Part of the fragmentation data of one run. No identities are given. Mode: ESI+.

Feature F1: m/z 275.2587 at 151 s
m/z (Th), Relative
97.993, 541
116.933, 641
134.940, 433
135.023, 408
152.951, 408
167.916, 441
176.936, 516
198.928, 999
212.919, 833
230.924, 616
234.952, 500
235.948, 441
255.095, 441
258.998, 458

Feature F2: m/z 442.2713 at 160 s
m/z (Th), Relative
213.085, 392
230.110, 999
262.154, 430
308.849, 448
311.884, 486
332.850, 411
336.883, 430
340.892, 514
344.205, 420
351.349, 486
357.866, 420
359.874, 439
373.882, 430
417.253, 420

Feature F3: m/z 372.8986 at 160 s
m/z (Th), Relative
96.046, 359
158.991, 382
194.931, 539
270.931, 445
294.118, 375
307.052, 437
312.340, 453
315.849, 351
318.856, 999
331.893, 437
336.875, 562
347.865, 382
354.884, 796
355.882, 414

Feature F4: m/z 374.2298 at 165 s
m/z (Th), Relative
55.913, 342
121.088, 291
128.109, 337
148.059, 285
155.091, 314
195.943, 320
196.997, 297
240.901, 274
282.852, 320
294.920, 297
325.396, 291
329.889, 342
336.873, 325
354.883, 999

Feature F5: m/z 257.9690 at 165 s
m/z (Th), Relative
84.038, 526
111.095, 483
124.977, 537
133.979, 505
141.913, 516
145.017, 580
153.002, 526
154.994, 537
184.894, 537
192.012, 559
199.998, 569
202.922, 859
216.940, 526
234.950, 999

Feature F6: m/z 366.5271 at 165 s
m/z (Th), Relative
129.102, 999
130.066, 662
132.082, 630
154.109, 565
174.122, 576
219.099, 554
223.933, 597
239.127, 586
261.160, 749
268.957, 630
281.162, 554
301.894, 727
313.674, 597
333.863, 586

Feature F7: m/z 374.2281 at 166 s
m/z (Th), Relative
143.115, 599
174.967, 533
182.938, 533
259.088, 566
261.153, 688
281.135, 621
312.899, 544
332.023, 511
338.871, 699
343.117, 544
352.210, 555
354.886, 599
355.885, 999
357.087, 633

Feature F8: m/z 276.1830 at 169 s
m/z (Th), Relative
97.036, 275
118.065, 264
133.976, 312
134.939, 354
142.103, 259
143.036, 296
154.109, 275
157.076, 275
180.946, 423
211.893, 285
232.926, 333
234.950, 999
240.908, 280
252.958, 476

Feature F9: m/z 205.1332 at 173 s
m/z (Th), Relative
97.989, 489
120.961, 601
122.953, 459
122.969, 479
132.908, 459
133.976, 438
139.965, 999
156.969, 469
166.956, 489
178.920, 560
186.075, 479
192.953, 479
194.900, 489
200.944, 520

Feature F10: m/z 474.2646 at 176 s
m/z (Th), Relative
173.052, 537
217.083, 999
317.104, 601
342.370, 580
354.881, 505
355.871, 612
366.862, 537
386.333, 548
390.162, 644
396.077, 548
397.864, 516
438.922, 505
449.161, 612
449.241, 537

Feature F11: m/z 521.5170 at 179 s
m/z (Th), Relative
135.001, 401
171.145, 424
175.105, 386
216.019, 401
219.076, 484
287.197, 386
395.483, 628
425.365, 447
451.490, 999
489.756, 386
498.482, 628
506.186, 394
507.489, 484
518.952, 409

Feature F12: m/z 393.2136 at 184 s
m/z (Th), Relative
103.057, 466
111.093, 457
120.080, 762
129.102, 728
149.023, 483
149.059, 508
174.050, 449
249.088, 474
274.900, 466
290.896, 533
296.130, 999
298.077, 449
354.882, 906
362.100, 483

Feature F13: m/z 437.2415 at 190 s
m/z (Th), Relative
50.917, 124
104.053, 118
120.105, 138
214.131, 120
240.133, 127
248.060, 131
265.138, 118
308.049, 142
309.146, 118
320.916, 131
368.891, 131
410.355, 124
414.134, 124
437.235, 999

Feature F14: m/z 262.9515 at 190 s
m/z (Th), Relative
154.984, 527
155.914, 509
162.009, 527
192.953, 509
200.199, 999
200.941, 509
210.010, 445
218.037, 536
226.924, 736
231.917, 554
239.927, 890
240.911, 463
244.936, 763
245.940, 509

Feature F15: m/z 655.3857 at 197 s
m/z (Th), Relative
120.072, 882
211.141, 849
261.134, 832
325.177, 749
328.041, 733
346.156, 716
422.298, 849
439.271, 849
484.781, 683
503.228, 649
523.356, 999
528.757, 733
563.856, 649
595.113, 683

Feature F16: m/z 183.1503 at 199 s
m/z (Th), Relative
104.009, 362
106.962, 396
115.966, 999
115.982, 309
116.931, 402
124.973, 885
125.977, 315
133.980, 744
134.977, 402
138.970, 309
142.981, 402
156.973, 335
170.979, 322
172.966, 369

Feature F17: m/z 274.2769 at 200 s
m/z (Th), Relative
106.084, 342
142.974, 335
150.918, 355
170.968, 375
198.928, 999
198.969, 302
199.975, 396
200.947, 396
206.980, 302
212.919, 704
216.940, 550
234.948, 429
238.926, 429
244.944, 355

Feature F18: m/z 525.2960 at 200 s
m/z (Th), Relative
130.109, 580
183.111, 555
210.111, 568
282.140, 555
291.086, 728
300.151, 999
316.162, 642
331.893, 642
344.327, 679
386.235, 592
425.200, 740
447.312, 790
495.193, 604
499.295, 666

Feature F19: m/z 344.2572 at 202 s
m/z (Th), Relative
97.991, 493
132.965, 576
210.185, 529
219.072, 517
227.072, 623
272.091, 588
291.908, 599
303.898, 599
313.124, 999
324.291, 599
326.125, 493
327.123, 752
328.142, 588
329.895, 541

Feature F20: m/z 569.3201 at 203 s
m/z (Th), Relative
97.026, 162
170.059, 184
209.057, 162
252.051, 166
286.183, 206
316.173, 188
324.137, 159
350.875, 188
421.776, 184
435.328, 159
468.316, 173
472.821, 184
498.273, 184
569.313, 999

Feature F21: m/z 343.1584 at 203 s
m/z (Th), Relative
110.072, 505
121.059, 494
176.111, 548
183.084, 505
203.943, 516
218.875, 666
240.904, 644
294.916, 709
297.085, 483
300.893, 526
312.111, 601
313.118, 999
314.118, 591
326.125, 774

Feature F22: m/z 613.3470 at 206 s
m/z (Th), Relative
120.090, 153
150.984, 153
173.044, 150
246.109, 139
261.099, 185
286.062, 146
353.900, 185
364.314, 196
376.158, 143
420.893, 189
466.257, 146
524.772, 136
527.792, 246
613.339, 999

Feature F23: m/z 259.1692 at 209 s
m/z (Th), Relative
130.065, 659
162.010, 257
178.915, 279
184.962, 268
194.903, 251
198.008, 273
200.197, 798
200.922, 307
213.919, 352
215.114, 999
215.916, 251
220.907, 268
238.951, 262
252.965, 346

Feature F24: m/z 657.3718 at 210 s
m/z (Th), Relative
139.075, 298
147.082, 422
199.191, 267
286.136, 254
303.146, 298
438.205, 236
508.273, 323
510.041, 310
524.302, 354
528.377, 279
585.295, 248
612.802, 273
652.255, 316
657.373, 999

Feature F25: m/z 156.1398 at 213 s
m/z (Th), Relative
88.955, 329
106.966, 237
106.995, 271
115.965, 323
116.932, 237
119.950, 300
124.973, 271
133.978, 999
134.944, 676
134.977, 254
135.940, 543
136.945, 364
138.958, 294
142.983, 450

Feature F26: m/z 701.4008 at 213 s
m/z (Th), Relative
229.088, 229
271.157, 296
323.236, 257
344.131, 262
377.139, 229
391.325, 212
546.758, 246
554.721, 307
559.279, 273
598.242, 218
606.835, 251
608.899, 234
637.703, 229
701.395, 999

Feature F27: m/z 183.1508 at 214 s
m/z (Th), Relative
88.952, 367
97.957, 550
101.948, 999
107.962, 449
116.930, 520
120.952, 357
124.970, 510
125.828, 357
133.976, 642
134.939, 459
136.944, 489
138.967, 418
142.982, 612
174.984, 510

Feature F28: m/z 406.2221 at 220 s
m/z (Th), Relative
166.088, 372
193.080, 407
251.124, 338
257.148, 379
294.947, 372
296.137, 400
301.024, 344
316.834, 344
331.885, 441
339.414, 351
340.393, 365
341.902, 317
360.890, 386
406.217, 999

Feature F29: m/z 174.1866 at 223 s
m/z (Th), Relative
91.052, 421
91.933, 452
106.961, 410
115.969, 936
120.952, 999
124.975, 652
128.937, 494
133.978, 526
134.943, 725
138.950, 789
140.957, 547
156.964, 715
157.960, 526
158.969, 494

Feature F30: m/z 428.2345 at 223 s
m/z (Th), Relative
107.088, 812
120.077, 765
210.985, 796
244.092, 718
245.184, 734
294.883, 937
322.900, 796
327.182, 780
328.882, 765
337.267, 703
347.105, 734
351.879, 812
352.861, 780
425.726, 999

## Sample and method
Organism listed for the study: Bryozoan and Tunicates
MS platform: maXis
Study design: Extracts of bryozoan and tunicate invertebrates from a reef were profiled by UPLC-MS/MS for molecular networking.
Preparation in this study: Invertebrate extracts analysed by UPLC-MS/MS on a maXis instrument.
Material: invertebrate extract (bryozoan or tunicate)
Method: UPLC-MS/MS, maXis
Dataset: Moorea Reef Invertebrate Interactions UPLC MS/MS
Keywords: SILAC, Yeast
Accession: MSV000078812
